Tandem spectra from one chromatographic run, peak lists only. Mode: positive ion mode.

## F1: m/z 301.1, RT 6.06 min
peaks <- data.frame(productMz = c(46.5, 75.0, 103.2, 108.0, 119.1, 123.1, 136.8, 141.1, 149.1, 157.1, 177.1, 183.1, 185.1, 203.2, 209.2, 232.9, 244.9, 245.1, 258.3, 265.2, 267.2, 282.1, 282.3, 285.2, 297.1, 299.2, 301.1, 301.2),
  intensity = c(41, 57, 45, 50, 45, 44, 48, 45, 39, 39, 41, 49, 44, 43, 39, 46, 41, 86, 48, 44, 41, 40, 40, 71, 43, 41, 999, 135))

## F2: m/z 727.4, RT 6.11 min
peaks <- data.frame(productMz = c(121.0, 189.0, 203.1, 227.0, 241.1, 270.0, 311.9, 328.8, 419.2, 457.3, 461.6, 483.2, 566.8, 592.1, 613.9, 629.1, 631.5, 655.4, 665.4, 686.9, 695.9, 697.0, 697.4, 703.7, 707.0, 725.7, 727.5, 727.7),
  intensity = c(66, 68, 65, 91, 109, 85, 66, 71, 77, 69, 80, 65, 63, 63, 63, 83, 82, 69, 68, 76, 68, 69, 69, 68, 66, 65, 999, 66))

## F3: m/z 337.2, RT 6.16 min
peaks <- data.frame(productMz = c(45.8, 67.8, 109.1, 121.1, 135.1, 139.1, 148.1, 149.1, 150.1, 151.1, 155.6, 166.1, 175.9, 193.1, 194.1, 209.1, 214.1, 223.1, 235.1, 236.1, 249.1, 263.2, 319.2, 320.2, 335.2, 335.2, 337.2, 337.2),
  intensity = c(65, 62, 61, 64, 64, 63, 96, 915, 134, 137, 66, 92, 66, 102, 229, 139, 71, 72, 276, 105, 78, 144, 232, 89, 92, 98, 66, 999))

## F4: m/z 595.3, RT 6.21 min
peaks <- data.frame(productMz = c(134.0, 203.1, 235.1, 257.1, 331.2, 347.2, 351.0, 387.0, 401.0, 505.8, 509.2, 509.3, 510.3, 516.2, 531.8, 557.2, 563.4, 593.3, 595.4),
  intensity = c(72, 61, 63, 80, 69, 122, 58, 69, 67, 82, 53, 86, 61, 60, 60, 67, 61, 56, 999))

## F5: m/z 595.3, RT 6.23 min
peaks <- data.frame(productMz = c(133.1, 159.0, 186.1, 215.1, 229.0, 230.9, 239.1, 243.1, 260.1, 287.1, 300.1, 307.2, 319.2, 360.2, 379.1, 407.1, 442.6, 459.2, 481.0, 510.3, 512.2, 515.9, 531.3, 533.8, 540.6, 578.1, 589.8, 595.4),
  intensity = c(47, 48, 35, 35, 43, 38, 45, 35, 35, 34, 34, 36, 38, 38, 40, 41, 38, 44, 35, 40, 38, 39, 50, 45, 44, 39, 37, 999))

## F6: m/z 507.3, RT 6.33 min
peaks <- data.frame(productMz = c(86.6, 141.1, 147.1, 155.1, 157.1, 171.1, 216.1, 219.1, 230.1, 256.0, 298.0, 350.5, 373.5, 375.9, 376.6, 381.4, 392.0, 422.2, 429.2, 441.2, 469.1, 479.2, 486.9, 495.2, 503.3, 504.3, 507.2, 507.3),
  intensity = c(20, 19, 18, 18, 20, 24, 18, 22, 20, 26, 23, 20, 18, 19, 18, 24, 20, 28, 18, 21, 24, 20, 17, 18, 20, 18, 32, 999))

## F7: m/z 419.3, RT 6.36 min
peaks <- data.frame(productMz = c(127.2, 146.1, 204.9, 227.2, 232.1, 265.5, 293.1, 331.2, 332.9, 337.2, 341.1, 343.9, 348.4, 350.9, 356.3, 365.2, 379.6, 385.2, 387.2, 390.8, 401.7, 406.8, 407.2, 414.2, 417.2, 419.2, 419.3, 419.4),
  intensity = c(37, 34, 32, 29, 30, 36, 36, 29, 28, 42, 29, 31, 29, 29, 28, 32, 31, 54, 36, 33, 28, 32, 32, 31, 28, 312, 999, 35))

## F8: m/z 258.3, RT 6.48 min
peaks <- data.frame(productMz = c(66.8, 74.4, 113.0, 135.9, 144.0, 153.0, 164.0, 167.6, 168.8, 169.5, 178.0, 179.0, 180.0, 180.1, 189.2, 192.1, 200.9, 212.1, 219.1, 219.6, 227.1, 228.6, 256.3, 256.3, 258.2, 258.2, 258.2, 258.3),
  intensity = c(85, 74, 88, 79, 80, 69, 64, 80, 83, 93, 80, 69, 67, 85, 75, 64, 67, 74, 152, 66, 172, 69, 226, 242, 74, 77, 93, 999))

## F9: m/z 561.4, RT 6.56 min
peaks <- data.frame(productMz = c(109.0, 149.0, 154.0, 216.3, 227.0, 241.1, 252.1, 253.2, 253.9, 288.9, 329.2, 339.1, 419.2, 424.9, 429.1, 449.8, 453.3, 480.9, 486.0, 495.2, 536.1, 546.5, 547.2, 559.3, 559.3, 561.1, 561.4, 561.5),
  intensity = c(99, 113, 75, 105, 101, 91, 75, 95, 87, 207, 87, 95, 91, 89, 89, 79, 75, 77, 75, 99, 83, 79, 79, 77, 91, 89, 999, 101))

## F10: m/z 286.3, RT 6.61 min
peaks <- data.frame(productMz = c(55.0, 67.2, 81.4, 116.1, 123.1, 135.1, 152.9, 156.1, 186.2, 187.1, 202.1, 210.0, 220.9, 225.0, 235.1, 241.1, 243.2, 245.9, 248.3, 252.0, 254.6, 262.7, 263.3, 264.1, 269.3, 284.3, 286.2, 286.3),
  intensity = c(105, 93, 99, 80, 84, 92, 84, 111, 90, 80, 97, 105, 200, 130, 93, 82, 93, 88, 101, 122, 114, 103, 86, 84, 88, 132, 193, 999))

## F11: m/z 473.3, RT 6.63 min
peaks <- data.frame(productMz = c(114.1, 133.0, 135.0, 154.1, 201.0, 232.1, 262.1, 295.1, 314.3, 343.9, 344.2, 351.1, 354.0, 356.2, 357.2, 364.2, 389.2, 393.2, 405.2, 407.2, 411.2, 430.9, 431.1, 440.2, 452.0, 473.2, 473.3, 473.4),
  intensity = c(57, 65, 66, 74, 58, 57, 51, 50, 46, 60, 66, 45, 49, 55, 50, 51, 50, 84, 52, 47, 52, 47, 46, 73, 47, 58, 999, 73))

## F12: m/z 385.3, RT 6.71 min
peaks <- data.frame(productMz = c(100.1, 149.1, 185.1, 215.2, 217.1, 217.1, 227.2, 229.9, 231.1, 244.8, 248.9, 256.2, 258.2, 259.2, 271.3, 287.2, 295.3, 299.2, 300.2, 303.2, 316.2, 328.0, 335.9, 343.2, 345.1, 351.2, 385.2, 385.3),
  intensity = c(64, 87, 64, 69, 64, 64, 95, 62, 64, 84, 62, 65, 112, 65, 146, 62, 80, 122, 104, 62, 78, 64, 86, 109, 78, 64, 242, 999))

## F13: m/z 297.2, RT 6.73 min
peaks <- data.frame(productMz = c(71.3, 108.0, 111.1, 125.1, 127.1, 127.3, 141.1, 159.0, 165.2, 183.1, 184.1, 211.0, 213.0, 213.2, 220.3, 223.2, 228.9, 256.6, 257.1, 263.2, 276.2, 277.3, 279.2, 279.2, 281.2, 295.1, 297.1, 297.2),
  intensity = c(96, 82, 84, 82, 77, 89, 77, 82, 89, 97, 77, 99, 96, 77, 104, 82, 91, 74, 84, 94, 80, 74, 77, 111, 89, 86, 74, 999))

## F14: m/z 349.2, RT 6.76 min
peaks <- data.frame(productMz = c(105.1, 114.9, 115.1, 160.0, 160.1, 184.1, 185.1, 212.5, 216.9, 218.1, 218.1, 223.1, 252.1, 262.9, 266.0, 268.1, 270.3, 275.1, 282.9, 295.8, 297.0, 300.9, 304.3, 307.2, 311.0, 347.2, 349.1, 349.2),
  intensity = c(36, 40, 41, 41, 39, 41, 37, 36, 36, 35, 35, 36, 44, 49, 36, 41, 104, 45, 47, 40, 36, 45, 93, 36, 50, 42, 36, 999))

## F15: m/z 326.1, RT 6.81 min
peaks <- data.frame(productMz = c(47.5, 49.1, 117.1, 122.6, 130.2, 134.2, 153.1, 170.7, 171.1, 192.8, 201.2, 215.1, 222.1, 223.2, 228.1, 237.4, 243.0, 257.9, 267.2, 275.2, 282.9, 283.3, 285.3, 303.3, 310.2, 325.9, 326.2, 326.2),
  intensity = c(20, 23, 23, 20, 26, 22, 22, 27, 20, 23, 25, 21, 25, 20, 22, 23, 20, 25, 21, 21, 20, 21, 37, 21, 20, 20, 999, 47))

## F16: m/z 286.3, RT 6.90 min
peaks <- data.frame(productMz = c(57.4, 72.4, 109.1, 118.0, 129.7, 135.1, 153.1, 183.9, 189.6, 193.1, 197.1, 213.6, 220.5, 220.9, 223.1, 229.1, 241.2, 244.9, 245.1, 249.0, 261.5, 267.2, 268.3, 275.1, 284.2, 284.3, 284.3, 286.3),
  intensity = c(45, 44, 52, 42, 57, 44, 55, 46, 47, 59, 46, 44, 47, 56, 48, 53, 43, 45, 44, 44, 60, 42, 51, 53, 51, 160, 523, 999))

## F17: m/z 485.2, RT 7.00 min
peaks <- data.frame(productMz = c(177.1, 256.9, 257.1, 268.2, 329.1, 336.3, 347.2, 347.9, 350.9, 372.9, 381.1, 383.1, 415.2, 419.2, 425.2, 428.2, 453.5, 463.8, 466.4, 466.6, 482.3, 482.3, 482.8, 483.1, 483.2, 485.1, 485.2, 485.3),
  intensity = c(46, 43, 47, 43, 47, 41, 46, 45, 90, 42, 44, 44, 48, 45, 100, 42, 42, 41, 41, 55, 44, 106, 43, 49, 67, 57, 999, 74))

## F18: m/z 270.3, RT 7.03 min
peaks <- data.frame(productMz = c(92.1, 114.1, 122.1, 137.0, 143.1, 159.0, 177.0, 183.1, 187.0, 197.0, 199.1, 207.1, 217.2, 219.2, 223.1, 223.6, 223.9, 226.9, 235.2, 249.7, 253.6, 254.9, 259.5, 263.1, 263.2, 268.2, 270.2, 270.3),
  intensity = c(73, 71, 76, 92, 63, 70, 71, 60, 60, 81, 62, 62, 66, 81, 68, 74, 60, 60, 89, 62, 84, 78, 104, 78, 74, 70, 62, 999))

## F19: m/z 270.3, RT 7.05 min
peaks <- data.frame(productMz = c(70.2, 86.6, 104.0, 113.1, 129.5, 149.1, 157.2, 158.3, 159.0, 169.4, 181.1, 187.1, 212.9, 214.9, 227.1, 230.1, 232.9, 237.9, 238.1, 244.3, 247.6, 251.2, 255.0, 268.1, 268.3, 270.3, 270.3, 270.4),
  intensity = c(77, 67, 73, 60, 84, 70, 62, 70, 171, 70, 64, 61, 64, 62, 61, 93, 64, 71, 78, 90, 93, 70, 61, 77, 84, 86, 999, 61))

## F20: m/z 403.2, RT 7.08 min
peaks <- data.frame(productMz = c(122.1, 135.0, 149.0, 189.1, 190.1, 197.1, 233.1, 240.9, 241.4, 250.9, 263.6, 275.2, 299.2, 301.1, 305.2, 316.9, 322.4, 323.2, 350.5, 352.9, 359.2, 360.9, 381.1, 395.7, 401.2, 401.3, 401.3, 403.2),
  intensity = c(52, 56, 49, 54, 64, 52, 75, 58, 56, 48, 55, 48, 60, 59, 66, 93, 48, 51, 62, 52, 53, 54, 51, 55, 60, 49, 60, 999))

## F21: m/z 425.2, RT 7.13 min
peaks <- data.frame(productMz = c(102.1, 157.0, 213.7, 249.7, 269.0, 281.1, 288.9, 289.9, 308.2, 315.9, 346.2, 354.9, 365.2, 365.2, 366.2, 368.1, 381.1, 382.9, 383.2, 385.8, 397.6, 407.3, 421.2, 422.7, 423.3, 423.4, 425.0, 425.2),
  intensity = c(19, 19, 23, 21, 22, 35, 59, 21, 18, 21, 19, 18, 31, 24, 34, 21, 21, 20, 19, 24, 20, 20, 19, 19, 22, 30, 21, 999))

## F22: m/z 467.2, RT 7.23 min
peaks <- data.frame(productMz = c(143.0, 191.1, 262.9, 294.6, 326.9, 358.7, 366.1, 369.3, 391.3, 401.2, 417.3, 418.0, 420.2, 422.1, 428.1, 436.0, 444.2, 445.0, 445.8, 446.9, 447.2, 459.7, 464.3, 465.3, 466.8, 467.2, 467.3, 467.3),
  intensity = c(89, 102, 83, 80, 74, 82, 78, 83, 72, 87, 87, 74, 76, 115, 91, 74, 95, 76, 74, 78, 72, 89, 78, 78, 107, 999, 115, 78))

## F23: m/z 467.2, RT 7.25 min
peaks <- data.frame(productMz = c(133.1, 164.1, 168.1, 190.0, 226.9, 251.1, 257.3, 258.1, 262.9, 283.2, 284.1, 288.9, 294.2, 329.8, 335.9, 339.7, 345.3, 364.0, 381.2, 390.3, 406.3, 408.9, 410.9, 432.3, 437.2, 464.3, 467.2, 467.3),
  intensity = c(68, 49, 54, 55, 80, 59, 59, 54, 52, 55, 78, 48, 69, 59, 58, 62, 53, 51, 86, 65, 52, 51, 53, 53, 51, 51, 999, 64))

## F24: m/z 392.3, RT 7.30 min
peaks <- data.frame(productMz = c(93.6, 135.1, 136.1, 147.0, 149.0, 151.1, 164.1, 168.0, 178.1, 179.1, 192.1, 206.1, 212.7, 220.2, 221.2, 222.2, 236.2, 250.2, 263.9, 264.2, 277.2, 291.2, 304.9, 334.0, 374.3, 375.3, 392.2, 392.3),
  intensity = c(46, 44, 64, 48, 106, 47, 88, 45, 102, 61, 116, 79, 44, 71, 349, 67, 77, 140, 51, 46, 45, 78, 44, 51, 415, 95, 50, 999))

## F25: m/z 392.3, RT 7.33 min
peaks <- data.frame(productMz = c(126.2, 134.8, 150.1, 164.1, 176.1, 177.1, 178.1, 192.1, 194.1, 199.7, 220.2, 221.2, 222.2, 236.2, 238.2, 248.2, 250.2, 250.2, 251.2, 276.2, 290.2, 290.3, 332.2, 350.9, 374.3, 375.3, 392.2, 392.3),
  intensity = c(42, 44, 59, 70, 50, 42, 84, 64, 42, 42, 69, 387, 151, 132, 46, 46, 246, 72, 69, 76, 87, 43, 43, 59, 257, 116, 57, 999))

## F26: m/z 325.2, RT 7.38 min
peaks <- data.frame(productMz = c(57.5, 95.1, 110.1, 147.1, 147.1, 197.0, 199.2, 286.3, 293.1, 307.3, 323.2, 325.1, 325.2),
  intensity = c(81, 91, 73, 87, 77, 79, 83, 77, 85, 73, 81, 54, 999))

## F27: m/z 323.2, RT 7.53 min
peaks <- data.frame(productMz = c(54.6, 67.9, 81.4, 96.1, 97.1, 133.0, 158.2, 161.1, 190.1, 208.2, 229.1, 229.2, 247.6, 253.1, 260.0, 298.1, 300.9, 301.2, 302.2, 307.2, 307.3, 313.2, 314.2, 321.2, 321.2, 323.1, 323.2, 323.3),
  intensity = c(45, 49, 58, 50, 56, 75, 59, 45, 49, 44, 45, 54, 45, 58, 45, 59, 53, 53, 62, 58, 54, 50, 48, 61, 67, 59, 999, 64))

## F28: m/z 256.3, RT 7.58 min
peaks <- data.frame(productMz = c(48.1, 84.0, 113.1, 120.1, 123.2, 131.1, 145.0, 153.1, 153.5, 155.9, 160.7, 185.0, 189.2, 199.1, 200.2, 213.9, 223.4, 223.8, 231.0, 237.1, 238.1, 238.3, 238.6, 240.2, 245.1, 256.0, 256.2, 256.3),
  intensity = c(19, 18, 18, 19, 20, 18, 20, 18, 19, 18, 18, 18, 21, 18, 19, 19, 21, 20, 21, 22, 19, 21, 19, 18, 22, 19, 19, 999))

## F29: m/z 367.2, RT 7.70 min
peaks <- data.frame(productMz = c(113.1, 117.1, 132.6, 138.1, 142.0, 150.4, 159.0, 172.1, 180.0, 185.9, 193.1, 221.1, 281.1, 283.2, 299.2, 303.0, 325.2, 327.2, 328.2, 339.1, 347.3, 348.0, 364.9, 365.1, 365.2, 365.2, 367.2, 367.3),
  intensity = c(58, 55, 68, 84, 65, 58, 70, 108, 58, 60, 64, 57, 60, 60, 65, 84, 97, 70, 61, 61, 72, 70, 77, 64, 71, 70, 999, 81))

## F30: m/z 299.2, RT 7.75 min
peaks <- data.frame(productMz = c(81.9, 86.9, 106.7, 125.1, 132.1, 135.1, 167.1, 176.6, 177.2, 179.2, 184.9, 219.8, 220.2, 226.3, 231.0, 236.6, 238.2, 254.1, 259.3, 263.2, 271.2, 281.3, 283.7, 284.7, 294.2, 294.7, 297.2, 299.2),
  intensity = c(52, 42, 43, 71, 43, 40, 40, 54, 43, 50, 45, 40, 47, 41, 46, 55, 108, 55, 42, 47, 45, 48, 49, 47, 41, 41, 57, 999))

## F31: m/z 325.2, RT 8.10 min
peaks <- data.frame(productMz = c(122.1, 128.9, 136.3, 138.1, 141.3, 146.2, 156.1, 160.1, 164.9, 187.0, 189.0, 193.7, 196.2, 197.0, 260.6, 264.2, 286.3, 299.2, 299.9, 300.9, 301.2, 307.2, 310.3, 311.3, 317.2, 325.2, 325.2, 325.3),
  intensity = c(73, 59, 56, 62, 62, 55, 67, 62, 70, 58, 65, 60, 56, 71, 77, 58, 98, 62, 58, 58, 74, 55, 56, 54, 65, 56, 999, 367))

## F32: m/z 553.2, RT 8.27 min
peaks <- data.frame(productMz = c(159.0, 163.3, 175.1, 201.0, 222.1, 228.0, 251.1, 263.2, 288.9, 308.9, 312.8, 375.6, 416.8, 418.9, 419.2, 421.3, 436.9, 481.8, 485.1, 489.3, 503.9, 516.1, 525.7, 529.5, 538.7, 551.3, 553.3, 553.4),
  intensity = c(71, 61, 63, 60, 61, 73, 69, 67, 76, 61, 64, 70, 67, 64, 121, 69, 70, 63, 70, 76, 64, 69, 71, 67, 64, 66, 999, 90))

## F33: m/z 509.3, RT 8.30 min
peaks <- data.frame(productMz = c(61.7, 103.1, 211.1, 226.9, 260.2, 288.9, 313.1, 339.3, 343.0, 350.2, 353.0, 372.2, 383.1, 399.2, 440.2, 444.9, 451.8, 455.9, 463.8, 470.1, 480.2, 493.2, 493.6, 504.3, 506.4, 506.5, 507.1, 509.3),
  intensity = c(57, 67, 60, 60, 62, 101, 60, 59, 59, 67, 59, 64, 59, 73, 63, 74, 62, 62, 64, 70, 62, 62, 70, 60, 73, 81, 70, 999))

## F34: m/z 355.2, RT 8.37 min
peaks <- data.frame(productMz = c(100.1, 107.5, 109.1, 111.6, 133.1, 205.2, 215.2, 218.9, 220.9, 236.2, 288.9, 289.9, 298.1, 308.1, 310.9, 313.2, 313.4, 316.7, 323.4, 331.3, 335.3, 352.0, 353.2, 353.3, 355.2, 355.2, 355.3, 355.4),
  intensity = c(83, 107, 85, 96, 77, 92, 77, 87, 129, 81, 212, 74, 74, 83, 90, 77, 83, 96, 79, 114, 190, 85, 88, 160, 101, 999, 203, 111))

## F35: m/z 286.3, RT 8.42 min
peaks <- data.frame(productMz = c(68.0, 78.1, 143.1, 170.0, 197.0, 204.0, 205.9, 207.0, 207.1, 216.4, 217.0, 220.9, 225.2, 226.1, 231.2, 232.1, 239.1, 256.3, 259.6, 263.9, 268.3, 271.2, 284.2, 284.3, 284.6, 286.1, 286.3, 286.4),
  intensity = c(30, 31, 31, 23, 28, 28, 31, 24, 26, 29, 33, 83, 35, 25, 24, 35, 33, 23, 29, 31, 26, 28, 25, 150, 23, 28, 999, 31))

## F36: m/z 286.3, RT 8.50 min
peaks <- data.frame(productMz = c(48.5, 61.3, 105.3, 113.1, 149.8, 167.0, 173.1, 178.6, 184.9, 196.6, 209.1, 218.4, 218.9, 220.9, 229.6, 230.9, 231.1, 233.4, 237.3, 240.1, 243.9, 249.2, 257.3, 264.7, 265.1, 269.3, 284.3, 286.3),
  intensity = c(35, 37, 52, 41, 42, 41, 41, 40, 38, 35, 42, 50, 39, 97, 36, 37, 36, 43, 37, 38, 37, 45, 58, 38, 37, 47, 101, 999))

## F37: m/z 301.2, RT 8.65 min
peaks <- data.frame(productMz = c(94.1, 103.1, 104.4, 106.3, 111.0, 129.2, 137.1, 138.1, 151.1, 183.8, 186.8, 187.2, 219.5, 224.0, 229.2, 237.2, 239.2, 240.2, 257.2, 257.9, 258.2, 259.3, 275.3, 276.3, 280.1, 298.5, 301.2, 301.5),
  intensity = c(61, 48, 45, 49, 66, 51, 46, 97, 48, 53, 45, 54, 47, 48, 53, 51, 75, 89, 214, 44, 265, 61, 44, 118, 63, 47, 999, 56))

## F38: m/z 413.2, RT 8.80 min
peaks <- data.frame(productMz = c(159.0, 239.2, 281.9, 301.2, 303.2, 306.1, 331.1, 338.2, 371.2, 388.3, 389.3, 399.2, 410.4, 411.2, 411.3, 413.2, 413.3, 413.3, 413.4),
  intensity = c(90, 82, 70, 84, 65, 70, 63, 72, 51, 65, 75, 75, 67, 56, 67, 999, 133, 61, 125))

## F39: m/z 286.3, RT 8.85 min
peaks <- data.frame(productMz = c(59.6, 71.6, 96.1, 102.1, 111.1, 121.1, 125.1, 126.1, 127.2, 140.1, 149.1, 153.1, 165.2, 181.0, 185.8, 193.5, 205.2, 220.9, 247.3, 248.3, 250.0, 266.3, 269.1, 269.3, 269.3, 272.4, 284.3, 286.3),
  intensity = c(31, 30, 26, 30, 28, 33, 26, 28, 25, 33, 32, 25, 27, 33, 27, 25, 27, 32, 32, 29, 30, 28, 27, 28, 35, 25, 883, 999))

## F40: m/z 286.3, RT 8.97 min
peaks <- data.frame(productMz = c(107.9, 141.0, 144.1, 171.1, 172.9, 220.9, 242.5, 254.1, 262.0, 265.9, 284.3, 284.3, 286.3),
  intensity = c(92, 83, 69, 61, 62, 54, 88, 62, 68, 73, 999, 87, 893))

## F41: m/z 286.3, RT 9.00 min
peaks <- data.frame(productMz = c(102.1, 114.1, 115.7, 116.1, 151.1, 171.0, 177.9, 247.2, 266.2, 270.2, 283.0, 284.3, 284.4, 286.3, 286.6),
  intensity = c(59, 56, 82, 143, 85, 86, 77, 53, 53, 70, 56, 751, 65, 999, 71))

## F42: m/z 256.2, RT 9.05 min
peaks <- data.frame(productMz = c(49.8, 73.3, 77.5, 95.1, 114.1, 122.2, 124.7, 129.1, 145.1, 150.0, 153.1, 176.1, 184.6, 188.4, 188.5, 194.7, 210.2, 214.1, 214.7, 222.1, 226.3, 233.1, 234.2, 235.7, 238.3, 239.1, 243.8, 256.3),
  intensity = c(29, 30, 24, 28, 25, 25, 25, 26, 28, 38, 30, 28, 26, 31, 32, 27, 29, 25, 30, 28, 25, 43, 29, 35, 45, 26, 28, 999))

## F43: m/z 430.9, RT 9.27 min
peaks <- data.frame(productMz = c(57.0, 84.2, 91.0, 159.0, 184.9, 184.9, 227.0, 228.0, 229.0, 252.9, 271.8, 288.3, 320.9, 362.9, 375.2, 382.8, 394.4, 397.1, 401.3, 404.8, 408.4, 410.4, 422.2, 427.3, 428.2, 428.3, 428.4, 429.4),
  intensity = c(70, 62, 58, 154, 80, 59, 999, 111, 129, 59, 95, 70, 82, 116, 62, 64, 61, 62, 62, 64, 77, 67, 59, 73, 59, 65, 61, 80))

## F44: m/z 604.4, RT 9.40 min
peaks <- data.frame(productMz = c(184.9, 226.9, 237.1, 301.1, 326.2, 335.2, 344.9, 400.9, 423.2, 430.9, 449.3, 535.0, 576.0, 601.4, 601.4, 601.5, 602.4, 604.4, 604.5),
  intensity = c(63, 71, 72, 63, 55, 53, 56, 69, 71, 57, 62, 55, 66, 65, 63, 66, 53, 999, 43))

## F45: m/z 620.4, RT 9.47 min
peaks <- data.frame(productMz = c(177.1, 235.1, 254.1, 287.2, 288.9, 289.2, 341.3, 348.1, 352.9, 362.9, 369.2, 420.9, 478.2, 479.2, 484.8, 488.9, 496.9, 585.8, 586.8, 598.4, 609.4, 609.9, 617.4, 617.4, 617.9, 618.4, 620.4, 620.6),
  intensity = c(58, 57, 57, 56, 54, 56, 54, 62, 55, 58, 69, 72, 69, 66, 55, 62, 54, 58, 69, 62, 56, 62, 107, 83, 228, 167, 999, 55))

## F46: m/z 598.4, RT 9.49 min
peaks <- data.frame(productMz = c(105.1, 133.1, 159.0, 210.6, 225.0, 227.0, 250.1, 271.3, 298.7, 337.1, 358.8, 375.7, 394.8, 430.9, 460.3, 460.9, 483.8, 527.3, 545.3, 555.1, 583.4, 584.9, 587.4, 588.4, 595.4, 596.4, 596.5, 598.4),
  intensity = c(43, 40, 44, 45, 39, 59, 40, 39, 48, 44, 37, 55, 39, 51, 46, 41, 43, 39, 39, 41, 39, 47, 93, 41, 43, 46, 51, 999))

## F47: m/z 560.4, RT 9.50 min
peaks <- data.frame(productMz = c(131.1, 137.6, 180.1, 194.1, 201.0, 224.1, 247.9, 267.2, 277.2, 288.9, 311.2, 352.9, 366.3, 385.2, 424.9, 426.9, 438.6, 448.3, 469.7, 524.9, 552.2, 558.5, 560.1, 560.4),
  intensity = c(101, 68, 70, 74, 68, 78, 80, 82, 82, 64, 78, 76, 84, 68, 76, 72, 70, 74, 80, 88, 92, 93, 60, 999))

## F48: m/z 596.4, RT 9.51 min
peaks <- data.frame(productMz = c(103.5, 214.2, 226.9, 237.2, 280.9, 312.3, 363.1, 377.2, 391.2, 442.9, 509.8, 577.5, 588.0, 588.4, 593.4, 596.4),
  intensity = c(666, 545, 666, 545, 712, 636, 726, 530, 590, 590, 606, 363, 712, 712, 999, 469))

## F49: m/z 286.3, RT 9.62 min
peaks <- data.frame(productMz = c(115.6, 118.0, 143.2, 149.1, 157.4, 165.8, 171.3, 177.2, 185.9, 189.1, 209.1, 213.2, 217.1, 220.9, 224.2, 229.7, 238.0, 254.0, 267.8, 268.3, 271.2, 275.1, 284.1, 284.3, 284.3, 286.1, 286.2, 286.3),
  intensity = c(56, 55, 51, 52, 59, 61, 65, 61, 61, 74, 60, 55, 55, 108, 42, 70, 64, 57, 60, 56, 55, 59, 55, 99, 56, 55, 53, 999))

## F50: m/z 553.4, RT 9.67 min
peaks <- data.frame(productMz = c(210.1, 238.8, 272.1, 288.9, 341.2, 371.3, 388.0, 417.3, 451.2, 477.7, 491.1, 518.8, 518.9, 528.5, 537.0, 543.9, 550.6, 550.6, 551.3, 551.6, 553.4),
  intensity = c(129, 114, 107, 76, 80, 84, 74, 78, 76, 78, 84, 89, 126, 105, 97, 103, 63, 80, 103, 89, 999))

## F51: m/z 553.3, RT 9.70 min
peaks <- data.frame(productMz = c(115.9, 116.0, 120.0, 161.5, 198.1, 214.2, 232.1, 252.9, 313.3, 329.2, 338.9, 411.3, 415.0, 421.3, 443.3, 450.5, 489.2, 519.8, 521.3, 528.0, 550.6, 550.7, 550.9, 551.3, 551.4, 551.8, 553.4, 553.6),
  intensity = c(81, 95, 97, 89, 103, 112, 83, 74, 103, 81, 116, 97, 83, 89, 77, 87, 108, 97, 89, 91, 79, 99, 77, 105, 139, 81, 999, 126))

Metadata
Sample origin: Cyanobacteria
Instrument: maXis
Preparation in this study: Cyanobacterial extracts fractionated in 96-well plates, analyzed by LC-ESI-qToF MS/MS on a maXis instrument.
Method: LC-ESI-qToF MS/MS, maXis
Study: Cyanobacteria
Repository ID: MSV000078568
